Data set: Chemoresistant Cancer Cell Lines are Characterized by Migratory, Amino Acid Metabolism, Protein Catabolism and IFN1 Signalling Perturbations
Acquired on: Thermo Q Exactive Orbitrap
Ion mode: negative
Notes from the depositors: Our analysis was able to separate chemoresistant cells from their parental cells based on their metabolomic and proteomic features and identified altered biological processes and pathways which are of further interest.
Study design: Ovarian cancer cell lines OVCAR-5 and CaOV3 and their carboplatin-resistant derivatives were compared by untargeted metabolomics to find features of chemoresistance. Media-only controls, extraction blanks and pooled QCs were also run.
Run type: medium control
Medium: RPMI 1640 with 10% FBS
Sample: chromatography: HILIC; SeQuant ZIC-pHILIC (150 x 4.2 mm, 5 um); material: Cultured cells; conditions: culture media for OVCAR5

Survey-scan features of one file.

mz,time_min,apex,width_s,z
205.8001,0.12,3.3e5,12,-
650.4956,0.27,2.2e5,20,-
203.8081,0.33,2.1e5,15,-
205.8002,0.36,2.6e5,10,-
296.7974,0.39,2.6e5,13,-
294.7915,0.42,2.3e5,7,-
294.8193,0.56,2.6e5,22,-
203.7968,0.56,2.3e5,6,-
288.1565,0.62,2.4e5,35,-
94.9804,0.63,4.5e5,53,-
294.7917,0.63,2.0e5,15,-
203.8187,0.66,2.7e5,32,-
496.5893,0.69,2.1e5,32,-
296.7974,0.74,2.9e5,16,-
205.8162,0.92,3.7e5,44,-
285.7647,0.95,1.9e5,37,-
121.9495,0.98,1.9e5,53,-
485.5912,1.00,2.1e5,35,-
205.8057,1.04,3.1e5,37,-
203.8083,1.04,2.7e5,43,-
205.7945,1.17,2.5e5,4,-
185.8746,1.18,3.0e5,11,-
203.8687,1.21,6.2e5,9,-
205.8670,1.24,7.1e5,7,-
205.8000,1.24,2.6e5,6,-
294.8262,1.24,2.6e5,4,-
228.8289,1.24,2.3e5,73,-
203.8030,1.24,2.1e5,5,-
313.7326,1.26,2.4e5,22,-
294.8094,1.26,2.0e5,5,-
259.7823,1.26,2.0e5,78,-
203.8595,1.26,2.0e5,8,-
296.7974,1.27,2.9e5,37,-
488.5980,1.29,2.2e5,50,-
203.8187,1.30,2.7e5,10,-
481.5954,1.30,2.3e5,62,-
294.7297,1.32,3.9e5,20,-
205.8163,1.32,3.1e5,6,-
284.2673,1.32,2.0e5,42,-
205.7949,1.38,3.1e5,13,-
234.8493,1.38,3.0e5,15,-
294.7004,1.38,2.4e5,5,-
205.7995,1.50,2.7e5,12,-
203.8022,1.50,2.7e5,12,-
203.8188,1.50,2.6e5,8,-
294.7093,1.50,2.2e5,8,-
205.8580,1.56,3.1e5,9,-
203.8597,1.56,2.2e5,6,-
205.7945,1.64,2.7e5,6,-
203.7971,1.64,2.1e5,5,-
294.7916,1.68,2.2e5,11,-
477.6278,1.70,2.9e5,59,-
205.8001,1.77,2.8e5,7,-
204.8978,1.77,2.1e5,40,-
203.8026,1.79,2.5e5,6,-
205.8160,1.80,3.8e5,4,-
391.6885,1.82,2.1e5,19,-
299.7632,1.84,3.0e5,11,-
471.6341,1.85,1.9e5,18,-
205.8000,2.05,3.7e5,11,-
203.8022,2.05,3.2e5,11,-
185.8747,2.05,3.0e5,31,-
294.7093,2.05,2.8e5,12,-
187.8384,2.05,2.1e5,11,-
296.7068,2.05,2.1e5,7,-
294.8284,2.05,2.1e5,13,-
294.8196,2.17,3.0e5,6,-
294.7193,2.17,2.1e5,14,-
205.7946,2.18,2.9e5,8,-
203.7968,2.18,2.6e5,4,-
294.6997,2.18,2.2e5,5,-
207.8630,2.18,2.0e5,5,-
581.5262,2.25,2.0e5,39,-
294.7993,2.26,4.6e5,158,-
277.8363,2.26,2.2e5,42,-
203.8689,2.28,6.2e5,30,-
205.8669,2.28,6.1e5,12,-
205.8006,2.28,3.1e5,5,-
203.8030,2.28,2.6e5,5,-
205.8578,2.28,2.4e5,8,-
187.8388,2.28,2.4e5,5,-
205.8057,2.29,2.7e5,23,-
252.8150,2.34,2.4e5,46,-
296.7974,2.38,3.3e5,48,-
171.8712,2.46,1.9e5,121,-
203.8187,2.49,3.0e5,19,-
205.8162,2.53,3.9e5,43,-
203.7968,2.53,2.5e5,10,-
294.7297,2.59,3.9e5,55,-
581.5268,2.61,2.0e5,5,-
465.6609,2.62,2.0e5,64,-
322.7727,2.64,2.2e5,20,-
569.5537,2.70,1.9e5,24,-
292.7328,2.75,2.8e5,22,-
296.7975,2.81,3.2e5,27,-
374.6967,2.81,2.3e5,37,-
321.7837,2.82,2.1e5,60,-
228.8290,2.82,2.0e5,47,-
292.7944,2.82,1.9e5,28,-
230.8531,2.84,1.0e6,118,-
205.8116,2.84,4.7e5,68,-
205.7996,2.84,3.9e5,16,-
294.7299,2.84,3.6e5,17,-
203.8020,2.84,3.2e5,18,-
294.7088,2.84,2.8e5,20,-
185.1053,2.90,2.5e5,25,-
169.0979,2.94,3.7e5,50,-
481.5955,2.94,2.0e5,64,-
277.8019,2.96,2.3e5,35,-
515.3280,2.97,7.2e5,21,1
94.9804,2.97,5.1e5,124,-
371.2178,2.97,4.0e5,50,-
205.8164,2.97,2.9e5,17,-
332.1736,2.99,1.8e6,8,2
286.1349,2.99,3.5e5,7,-
488.5982,2.99,2.1e5,77,-
339.6828,3.00,2.2e5,4,-
280.1345,3.02,1.8e6,13,2
325.1664,3.02,7.7e5,15,2
258.1216,3.02,3.9e5,9,-
288.1418,3.02,2.9e5,6,-
318.1578,3.02,2.4e5,7,-
96.9695,3.03,3.5e5,16,-
279.1266,3.03,2.4e5,6,-
465.3028,3.05,6.0e5,5,-
284.2172,3.05,5.7e5,8,-
598.1984,3.05,4.0e5,10,-
553.2145,3.05,3.8e5,8,-
266.1195,3.06,9.7e5,15,-
417.2097,3.06,7.9e5,9,1
551.4307,3.06,4.8e5,7,-
915.5981,3.08,2.3e6,8,1
272.1191,3.08,2.0e6,12,2
205.8667,3.08,7.3e5,7,-
662.1106,3.08,5.2e5,8,-
173.0452,3.08,2.2e5,7,-
561.5620,3.09,1.7e6,31,-
565.5582,3.09,1.4e6,62,-
234.7613,3.09,8.4e5,11,-
230.7661,3.09,7.7e5,6,-
494.5918,3.09,7.0e5,5,-
239.1487,3.09,6.1e5,5,-
489.2770,3.09,5.9e5,8,-
547.2607,3.09,5.9e5,8,-
573.1780,3.09,5.8e5,7,-
559.5644,3.09,5.4e5,14,-
1175.7744,3.09,5.3e5,5,-
407.6559,3.09,5.2e5,5,-
376.7293,3.09,5.1e5,16,-
401.1996,3.09,5.0e5,5,-
571.1798,3.09,5.0e5,7,-
499.3789,3.09,4.3e5,5,-
654.4908,3.09,4.2e5,9,-
885.5471,3.09,3.7e5,7,-
307.7607,3.09,2.7e5,9,-
259.1112,3.11,2.3e6,18,2
652.4931,3.11,6.7e5,12,-
490.5958,3.11,5.9e5,17,-
778.5223,3.11,3.9e5,6,-
236.7588,3.11,3.2e5,8,-
188.9037,3.13,1.6e6,7,-
609.1822,3.13,1.3e6,6,-
232.7634,3.13,1.3e6,8,-
281.1242,3.13,8.0e5,8,-
374.7315,3.13,7.0e5,71,-
611.4871,3.13,5.4e5,5,-
649.1244,3.13,4.4e5,11,-
450.1013,3.13,3.9e5,4,-
465.2873,3.14,1.8e6,8,-
564.3427,3.14,1.7e6,13,-
337.2043,3.14,1.4e6,15,-
161.8843,3.14,1.3e6,13,-
330.2526,3.14,1.1e6,15,-
390.0650,3.14,8.5e5,4,-
303.7653,3.16,2.5e6,34,-
159.8865,3.16,1.9e6,15,-
305.7629,3.16,1.5e6,10,-
283.3325,3.16,1.4e6,4,-
763.5034,3.16,1.1e6,6,-
441.2519,3.16,9.3e5,7,-
331.2640,3.16,7.9e5,6,-
421.2253,3.16,5.1e5,5,-
283.1390,3.16,4.5e5,5,-
297.2793,3.17,2.0e6,11,-
274.6275,3.17,9.6e5,13,-
467.3035,3.17,9.6e5,5,-
203.8687,3.17,8.8e5,12,-
717.4834,3.19,1.6e6,8,-
697.5064,3.19,1.4e6,6,-
488.9671,3.19,9.0e5,5,-
561.0247,3.20,1.4e6,11,-
474.0905,3.20,9.7e5,7,-
397.2253,3.22,1.4e6,14,-
381.2306,3.22,1.4e6,8,-
238.1076,3.22,7.9e5,8,-
683.4901,3.23,2.2e6,11,-
623.4555,3.23,2.2e6,8,-
183.0119,3.23,1.8e6,13,-
655.4624,3.23,1.6e6,5,-
355.2844,3.23,1.2e6,11,-
372.1963,3.23,1.1e6,14,-
294.1805,3.23,1.1e6,10,-
472.0923,3.25,2.3e6,17,-
359.3066,3.25,2.0e6,26,-
439.2311,3.25,1.6e6,15,-
376.3138,3.25,1.5e6,14,-
446.0595,3.25,1.4e6,7,-
714.4516,3.25,1.2e6,9,-
470.0943,3.26,2.1e6,20,-
539.5033,3.26,1.4e6,7,-
724.5969,3.26,1.2e6,7,-
407.6560,3.26,1.2e6,7,-
639.5551,3.28,2.1e6,8,-
672.4037,3.29,2.1e6,11,-
250.8175,3.29,1.8e6,12,-
419.3206,3.29,1.4e6,7,-
421.2999,3.29,1.4e6,8,-
631.4871,3.31,2.3e6,12,-
442.0630,3.31,2.3e6,16,-
532.9939,3.31,1.6e6,12,-
253.1440,3.31,1.5e6,5,-
301.7673,3.31,1.3e6,18,-
375.2720,3.32,2.0e6,23,-
343.2266,3.32,2.0e6,10,-
393.2761,3.32,1.9e6,19,-
277.2167,3.32,1.7e6,14,-
687.4226,3.32,1.7e6,18,-
295.2637,3.32,1.2e6,19,-
700.4345,3.34,2.3e6,18,-
335.2225,3.35,2.3e6,14,-
361.2382,3.35,2.1e6,17,-
229.2072,3.35,1.5e6,10,-
337.2376,3.35,1.3e6,11,-
337.3303,3.37,1.8e6,19,-
611.5256,3.37,1.6e6,10,-
373.2951,3.37,1.3e6,11,-
391.2882,3.37,1.1e6,10,-
811.4957,3.40,1.4e6,7,-
457.2364,3.40,1.3e6,15,-
291.1960,3.41,1.8e6,21,-
301.2380,3.41,1.8e6,27,-
199.1335,3.41,1.8e6,14,-
249.0790,3.41,1.4e6,6,-
213.1857,3.43,2.5e6,13,-
192.1622,3.43,2.0e6,9,-
492.5938,3.43,1.8e6,18,-
407.2774,3.43,1.5e6,14,-
225.1852,3.43,1.1e6,10,-
474.6284,3.43,1.1e6,6,-
436.1659,3.44,1.2e6,14,-
235.1330,3.44,1.2e6,8,-
572.1261,3.46,1.9e6,11,-
348.2837,3.46,1.5e6,29,-
283.1950,3.46,1.5e6,9,-
483.1935,3.47,1.7e6,13,-
318.7231,3.49,2.0e6,29,-
409.2013,3.49,1.6e6,36,-
574.1243,3.50,1.7e6,15,-
485.1920,3.50,1.4e6,9,-
395.2434,3.50,1.3e6,20,-
351.2169,3.52,1.6e6,19,-
677.4958,3.52,1.4e6,14,-
206.1629,3.53,2.3e6,24,-
272.0716,3.53,1.8e6,8,-
233.1540,3.53,1.7e6,20,-
438.2490,3.53,1.6e6,20,-
377.2330,3.53,1.3e6,9,-
198.8644,3.53,1.0e6,26,-
369.9696,3.55,1.7e6,9,-
201.1491,3.55,1.4e6,22,-
741.3721,3.56,2.3e6,11,-
465.0127,3.56,1.9e6,9,-
439.2307,3.56,1.3e6,7,-
373.2948,3.56,1.2e6,7,-
463.0154,3.58,2.3e6,10,-
269.1391,3.58,1.9e6,13,-
283.3155,3.59,2.4e6,9,-
183.1656,3.59,2.1e6,5,-
732.5510,3.59,1.4e6,12,-
553.9457,3.61,1.8e6,9,-
367.0640,3.61,1.7e6,9,-
174.0557,3.62,1.0e6,10,-
429.0369,3.62,9.8e5,5,-
551.9477,3.64,1.1e6,9,-
427.0389,3.65,1.5e6,10,-
211.1336,3.65,8.0e5,6,-
365.2453,3.65,6.9e5,6,-
353.2329,3.67,1.5e6,16,-
409.2347,3.68,1.9e6,19,-
285.7990,3.68,1.7e6,32,-
118.8968,3.68,8.2e5,22,-
112.9854,3.68,7.6e5,12,-
200.1414,3.70,2.2e6,11,-
667.5323,3.70,1.7e6,22,-
724.5974,3.70,1.4e6,11,-
363.7330,3.73,1.0e6,12,-
561.5624,3.73,9.7e5,10,-
470.6313,3.73,9.7e5,12,-
452.3312,3.73,6.7e5,8,-
278.7967,3.74,2.4e6,33,-
107.9340,3.74,2.4e6,69,-
301.2172,3.77,7.2e5,7,-
699.2148,3.79,1.1e6,7,-
117.0344,3.80,1.5e6,8,-
301.7674,3.80,9.6e5,13,-
116.9343,3.80,6.3e5,11,-
145.0504,3.80,5.1e5,8,-
608.8538,3.82,1.7e6,9,-
209.8276,3.82,1.7e6,26,-
563.5599,3.82,1.2e6,12,-
171.0594,3.82,6.5e5,6,-
376.7297,3.82,5.8e5,6,-
472.6295,3.83,2.1e6,19,-
434.9839,3.83,1.5e6,11,-
337.3303,3.83,9.6e5,24,-
565.5582,3.83,8.7e5,6,-
283.3063,3.85,2.3e6,13,-
387.6932,3.85,2.0e6,23,-
170.9964,3.85,7.7e5,10,-
161.8842,3.85,7.0e5,5,-
189.8644,3.86,2.0e6,36,-
415.0218,3.86,1.8e6,15,-
365.7315,3.86,1.7e6,22,-
417.0729,3.86,1.6e6,12,-
476.6259,3.86,1.4e6,21,-
785.4259,3.86,1.3e6,14,1
396.0862,3.86,9.8e5,5,-
238.1079,3.86,7.3e5,8,-
763.5611,3.88,9.8e5,5,-
94.9804,3.92,8.6e5,22,-
724.5991,4.01,1.7e6,5,-
405.6588,4.03,1.6e6,16,-
92.0670,4.06,1.9e6,14,-
569.8419,4.07,2.4e6,21,-
482.9067,4.07,2.0e6,14,-
256.2503,4.07,1.8e6,20,-
129.0919,4.12,2.2e6,3,-
663.3666,4.13,1.9e6,9,-
220.1791,4.15,1.3e6,7,-
282.2522,4.16,1.6e6,5,-
374.2675,4.16,1.4e6,9,-
171.1393,4.16,1.4e6,8,-
472.6296,4.18,1.9e6,9,-
98.9337,4.18,1.3e6,8,-
114.9362,4.19,1.8e6,11,-
301.7673,4.19,1.7e6,7,-
452.3317,4.21,1.9e6,9,-
365.7318,4.22,1.3e6,8,-
194.0440,4.22,1.3e6,7,-
729.1099,4.24,1.9e6,8,-
209.8272,4.24,1.8e6,9,-
333.1122,4.24,1.6e6,8,-
474.6280,4.24,1.4e6,6,-
129.0919,4.33,2.3e6,7,-
127.0398,4.36,1.8e6,17,-
420.2959,4.36,1.5e6,15,-
435.1377,4.38,2.3e6,6,-
330.2729,4.38,1.6e6,13,-
390.2855,4.38,1.1e6,12,1
281.2484,4.39,2.0e6,13,1
556.3247,4.39,1.3e6,10,1
434.1429,4.39,1.0e6,8,-
402.2932,4.39,9.0e5,10,-
423.1226,4.39,6.4e5,7,-
230.7661,4.41,1.6e6,19,-
437.2415,4.41,1.3e6,10,-
139.0068,4.41,8.3e5,35,-
820.5694,4.41,6.2e5,35,-
723.5947,4.41,5.6e5,12,-
715.6079,4.41,5.2e5,10,-
218.8282,4.41,4.6e5,11,-
365.1169,4.42,1.4e6,7,-
201.1130,4.42,1.2e6,6,-
289.9647,4.42,5.5e5,23,-
173.0453,4.42,4.1e5,21,-
292.7841,4.42,3.8e5,10,-
221.1546,4.42,3.0e5,13,-
427.1681,4.42,2.9e5,14,-
455.1986,4.44,7.2e5,15,-
255.1962,4.44,5.5e5,10,-
283.3165,4.44,5.4e5,12,-
376.3143,4.44,3.9e5,9,-
866.3513,4.45,7.7e5,5,2
328.1517,4.45,6.2e5,10,-
526.1851,4.45,4.9e5,10,-
296.7805,4.45,3.6e5,6,-
157.0504,4.45,3.0e5,18,-
480.1988,4.47,8.4e5,8,-
190.0506,4.47,7.3e5,10,-
408.1228,4.47,5.2e5,10,-
239.0940,4.47,4.9e5,10,-
288.1562,4.47,4.1e5,20,-
130.9310,4.47,2.7e5,9,-
695.5633,4.48,7.8e5,11,-
170.9966,4.48,5.1e5,45,-
206.1627,4.48,4.9e5,15,-
188.0923,4.48,4.2e5,12,-
429.1659,4.48,3.8e5,15,-
174.0228,4.48,3.0e5,12,-
211.0580,4.48,2.6e5,6,-
